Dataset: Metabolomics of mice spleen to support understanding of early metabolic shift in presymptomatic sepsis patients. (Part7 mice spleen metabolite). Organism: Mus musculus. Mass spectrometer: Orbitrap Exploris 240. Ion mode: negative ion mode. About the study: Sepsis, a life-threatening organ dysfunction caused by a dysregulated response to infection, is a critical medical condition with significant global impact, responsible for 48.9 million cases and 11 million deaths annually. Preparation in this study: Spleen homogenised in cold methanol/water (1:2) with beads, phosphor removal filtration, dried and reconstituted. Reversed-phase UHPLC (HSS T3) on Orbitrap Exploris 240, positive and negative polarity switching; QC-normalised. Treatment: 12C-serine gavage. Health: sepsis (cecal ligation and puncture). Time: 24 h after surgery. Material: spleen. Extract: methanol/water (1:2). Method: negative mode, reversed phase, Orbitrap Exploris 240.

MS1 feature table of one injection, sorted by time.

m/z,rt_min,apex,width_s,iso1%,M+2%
297.995,5.52,9.8e4,3,-,-
463.982,5.52,8.1e4,3,-,-
310.021,5.52,6.9e4,3,-,-
475.983,5.52,6.7e4,3,-,-
199.007,5.52,6.5e4,7,-,-
299.992,5.52,5.1e4,3,-,-
154.089,5.52,4.7e4,3,-,-
329.057,5.53,2.4e5,3,-,-
267.079,5.53,1.8e5,4,-,-
503.101,5.53,1.8e5,3,22,32
608.038,5.53,1.7e5,3,-,-
162.982,5.53,1.6e5,6,-,-
384.010,5.53,1.6e5,3,-,-
486.938,5.53,1.5e5,3,-,-
125.036,5.53,1.3e5,3,-,-
341.008,5.53,1.2e5,3,-,-
382.011,5.53,1.2e5,3,-,-
405.073,5.53,9.5e4,4,-,-
414.212,5.53,9.5e4,3,-,-
110.976,5.53,8.0e4,6,-,-
242.080,5.53,7.8e4,3,-,-
331.053,5.53,7.4e4,3,-,-
300.066,5.53,6.7e4,4,-,-
638.363,5.53,6.5e4,3,-,-
266.083,5.53,5.3e4,4,-,-
321.067,5.53,5.1e4,3,-,-
203.087,5.53,4.6e4,5,-,-
349.015,5.53,4.3e4,3,-,-
313.085,5.53,4.0e4,4,-,-
467.125,5.53,3.8e4,4,-,-
157.872,5.54,1.5e5,39,-,-
369.941,5.54,1.4e5,3,-,-
435.988,5.54,1.3e5,3,-,-
373.981,5.54,1.2e5,3,-,-
388.954,5.54,1.2e5,3,-,-
398.983,5.54,1.2e5,3,-,-
405.918,5.54,1.1e5,3,-,-
363.952,5.54,8.2e4,3,-,-
425.959,5.54,7.1e4,3,-,-
453.993,5.54,7.0e4,3,-,-
398.086,5.54,5.9e4,4,-,-
390.951,5.54,4.7e4,3,-,-
375.188,5.54,4.0e4,4,-,-
320.173,5.55,2.7e5,3,-,-
126.905,5.55,3.8e4,13,-,-
495.050,5.56,2.0e5,2,-,-
482.123,5.56,1.6e5,3,-,-
459.073,5.56,8.5e4,2,-,-
274.141,5.56,8.3e4,3,-,-
180.034,5.56,4.7e4,7,-,-
426.073,5.57,2.7e5,3,-,-
291.942,5.57,2.6e5,3,-,-
496.055,5.57,2.5e5,3,-,-
147.045,5.57,1.8e5,3,-,-
497.064,5.57,1.6e5,2,-,-
318.010,5.57,1.6e5,3,-,-
254.976,5.57,1.6e5,3,-,-
351.005,5.57,1.4e5,2,-,-
375.225,5.57,1.2e5,3,-,-
329.219,5.57,1.1e5,3,-,-
253.968,5.57,7.8e4,3,-,-
326.993,5.57,7.8e4,3,-,-
297.939,5.57,6.9e4,3,-,-
232.059,5.57,6.7e4,3,-,-
213.124,5.57,6.3e4,25,-,-
308.007,5.57,6.1e4,3,-,-
282.007,5.57,5.9e4,3,-,-
294.030,5.57,5.7e4,3,-,-
421.928,5.57,5.4e4,3,-,-
263.996,5.57,5.1e4,3,-,-
697.347,5.58,2.7e5,3,-,-
298.966,5.58,2.5e5,4,-,-
501.080,5.58,2.3e5,2,-,-
489.203,5.58,2.0e5,3,-,-
810.339,5.58,1.5e5,3,53,-
355.000,5.58,1.4e5,3,-,-
455.933,5.58,1.3e5,3,26,32
312.951,5.58,1.3e5,3,-,-
377.989,5.58,1.2e5,3,-,-
306.999,5.58,1.1e5,3,-,-
367.960,5.58,1.1e5,3,-,-
713.224,5.58,1.1e5,3,-,-
288.937,5.58,1.1e5,5,-,-
322.980,5.58,1.0e5,3,-,-
244.130,5.58,9.8e4,3,-,-
441.046,5.58,7.8e4,3,-,-
280.041,5.58,7.3e4,3,-,-
388.199,5.58,7.2e4,3,-,-
630.866,5.58,6.6e4,4,28,-
290.934,5.58,6.2e4,5,-,-
316.964,5.58,5.5e4,3,-,-
532.032,5.58,5.1e4,3,-,-
297.978,5.58,4.7e4,3,-,-
426.929,5.58,4.7e4,5,-,-
499.959,5.58,4.7e4,3,-,-
302.172,5.58,4.5e4,3,-,-
256.973,5.58,3.8e4,3,-,-
361.105,5.59,1.1e5,3,-,-
347.037,5.59,8.8e4,2,-,-
300.962,5.59,8.1e4,3,-,-
422.987,5.59,6.7e4,3,-,-
321.972,5.59,6.0e4,4,-,-
523.920,5.59,5.4e4,4,-,-
315.100,5.59,5.3e4,3,-,-
158.908,5.59,5.0e4,7,-,-
302.136,5.59,4.9e4,4,-,-
324.914,5.59,3.8e4,5,-,-
371.977,5.61,2.7e5,3,24,53
548.306,5.61,2.6e5,3,28,-
599.303,5.61,2.1e5,3,28,-
553.293,5.61,1.1e5,3,-,-
239.903,5.62,2.1e5,84,-,-
400.170,5.62,1.1e5,3,-,-
511.793,5.62,8.5e4,17,-,-
199.899,5.62,6.5e4,15,-,-
195.811,5.62,5.4e4,5,-,-
187.873,5.62,5.2e4,15,-,-
153.913,5.62,4.5e4,15,-,-
197.902,5.63,1.6e5,17,-,-
258.146,5.63,1.5e5,4,-,-
238.858,5.63,1.0e5,17,-,-
316.152,5.63,9.8e4,4,-,-
163.941,5.63,6.7e4,35,-,-
308.864,5.63,6.7e4,17,-,-
133.907,5.63,6.1e4,9,-,-
656.715,5.63,3.9e4,17,-,-
187.861,5.64,1.5e5,34,-,-
336.018,5.64,1.5e5,3,-,-
346.047,5.64,1.4e5,3,-,-
231.871,5.64,9.9e4,16,-,-
325.990,5.64,9.6e4,3,-,-
766.349,5.64,8.2e4,3,-,-
346.210,5.64,7.1e4,3,-,-
197.808,5.64,6.7e4,16,-,-
327.986,5.64,5.7e4,3,-,-
210.884,5.64,5.1e4,27,-,-
301.050,5.64,3.9e4,3,-,-
300.204,5.64,3.7e4,3,-,-
432.003,5.65,1.8e5,3,-,-
421.974,5.65,1.2e5,3,-,-
442.032,5.65,1.1e5,2,-,-
189.858,5.65,1.1e5,29,-,-
423.971,5.65,7.8e4,2,-,-
274.141,5.65,6.6e4,3,-,-
288.157,5.65,5.1e4,4,-,-
432.160,5.66,2.3e5,3,18,-
354.144,5.66,1.8e5,3,16,37
318.167,5.66,7.9e4,3,-,-
317.125,5.67,1.2e5,3,-,-
424.058,5.67,9.8e4,3,-,-
414.028,5.67,6.9e4,3,-,-
379.060,5.67,4.2e4,2,-,-
407.194,5.68,2.8e5,3,23,-
343.981,5.68,1.4e5,3,-,-
341.984,5.69,2.2e5,3,-,-
331.112,5.69,1.4e5,3,-,-
317.045,5.69,1.1e5,3,-,-
308.005,5.69,9.7e4,3,-,-
285.107,5.69,7.3e4,3,-,-
307.015,5.69,6.2e4,2,-,-
319.045,5.69,5.9e4,3,-,-
272.162,5.69,3.9e4,3,-,-
416.969,5.69,3.9e4,3,-,-
349.152,5.70,8.1e4,3,-,-
219.845,5.72,1.9e5,16,-,-
170.833,5.72,1.1e5,16,-,-
265.851,5.72,7.0e4,11,-,-
210.867,5.72,3.7e4,36,-,-
213.873,5.72,3.7e4,10,-,-
231.135,5.73,1.9e5,3,-,-
430.180,5.73,6.6e4,3,-,-
275.880,5.73,5.4e4,15,-,-
595.183,5.73,5.4e4,3,-,-
563.246,5.73,3.8e4,3,-,-
228.846,5.73,3.6e4,16,-,-
389.053,5.74,1.1e5,3,-,-
344.183,5.74,8.8e4,3,-,-
379.024,5.74,8.4e4,3,-,-
897.499,5.74,8.0e4,3,-,-
238.875,5.74,6.7e4,15,-,-
344.055,5.74,5.0e4,3,-,-
373.209,5.74,4.6e4,3,-,-
370.992,5.74,4.5e4,3,-,-
158.847,5.74,3.7e4,29,-,-
155.897,5.74,3.6e4,15,-,-
240.855,5.75,6.6e4,34,-,-
453.787,5.75,5.2e4,28,-,-
943.007,5.75,5.0e4,3,82,-
897.999,5.75,4.0e4,3,-,-
904.516,5.76,1.9e5,3,101,-
205.840,5.76,1.7e5,15,-,-
580.285,5.76,1.6e5,3,-,-
221.843,5.76,1.3e5,15,-,-
483.221,5.76,7.9e4,3,-,-
185.884,5.76,4.5e4,23,-,-
285.909,5.76,4.3e4,36,-,-
279.135,5.77,2.4e5,3,-,-
207.837,5.77,2.0e5,15,-,-
273.109,5.77,1.4e5,3,-,-
163.847,5.77,8.8e4,9,-,-
